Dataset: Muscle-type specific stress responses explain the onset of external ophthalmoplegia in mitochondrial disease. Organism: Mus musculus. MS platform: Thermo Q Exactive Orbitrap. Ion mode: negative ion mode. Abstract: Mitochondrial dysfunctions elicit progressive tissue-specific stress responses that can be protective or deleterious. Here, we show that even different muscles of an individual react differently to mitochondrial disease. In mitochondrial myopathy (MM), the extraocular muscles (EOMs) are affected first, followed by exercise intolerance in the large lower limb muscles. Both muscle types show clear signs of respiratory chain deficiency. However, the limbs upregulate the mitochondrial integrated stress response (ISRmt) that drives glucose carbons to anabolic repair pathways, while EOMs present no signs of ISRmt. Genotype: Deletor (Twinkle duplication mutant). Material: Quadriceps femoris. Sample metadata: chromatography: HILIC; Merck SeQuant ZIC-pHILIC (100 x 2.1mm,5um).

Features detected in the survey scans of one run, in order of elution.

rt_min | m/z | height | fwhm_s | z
5.61 | 226.101 | 4.8e5 | 13 | -
5.61 | 129.056 | 4.7e5 | 17 | -
5.63 | 87.045 | 1.8e6 | 14 | -
5.63 | 157.048 | 1.1e6 | 15 | -
5.63 | 85.030 | 8.4e5 | 20 | -
5.63 | 219.049 | 6.0e5 | 12 | -
5.63 | 371.009 | 5.6e5 | 16 | -
5.63 | 60.022 | 3.5e5 | 24 | -
5.65 | 191.020 | 1.2e6 | 18 | -
5.65 | 196.083 | 6.4e5 | 14 | -
5.67 | 225.098 | 4.1e6 | 14 | -
5.67 | 233.084 | 1.2e6 | 19 | -
5.67 | 89.042 | 5.6e5 | 6 | -
5.67 | 157.123 | 3.6e5 | 11 | -
5.69 | 189.058 | 9.4e5 | 24 | -
5.73 | 61.006 | 3.0e6 | 6 | -
5.73 | 124.002 | 8.8e5 | 15 | -
5.76 | 89.001 | 4.9e6 | 5 | -
5.76 | 72.993 | 4.5e5 | 22 | -
5.78 | 71.014 | 2.4e6 | 42 | -
5.82 | 129.017 | 2.2e6 | 57 | -
5.82 | 173.007 | 6.0e5 | 23 | -
5.86 | 89.003 | 6.8e6 | 5 | -
5.86 | 61.006 | 5.6e6 | 8 | -
5.86 | 84.009 | 6.3e5 | 9 | -
5.86 | 204.913 | 5.3e5 | 22 | -
5.92 | 60.980 | 4.9e6 | 6 | -
5.96 | 101.025 | 1.1e6 | 30 | -
5.96 | 129.056 | 5.9e5 | 46 | -
5.98 | 87.009 | 3.5e6 | 42 | -
5.98 | 75.009 | 5.4e5 | 43 | -
6.00 | 219.014 | 1.1e6 | 19 | -
6.00 | 315.034 | 9.2e5 | 14 | -
6.00 | 240.996 | 5.5e5 | 20 | -
6.02 | 89.019 | 4.6e6 | 8 | -
6.02 | 197.006 | 2.9e6 | 20 | -
6.02 | 134.024 | 6.6e5 | 21 | -
6.04 | 193.072 | 1.3e6 | 15 | -
6.04 | 225.063 | 5.8e5 | 10 | -
6.06 | 89.030 | 2.2e6 | 15 | -
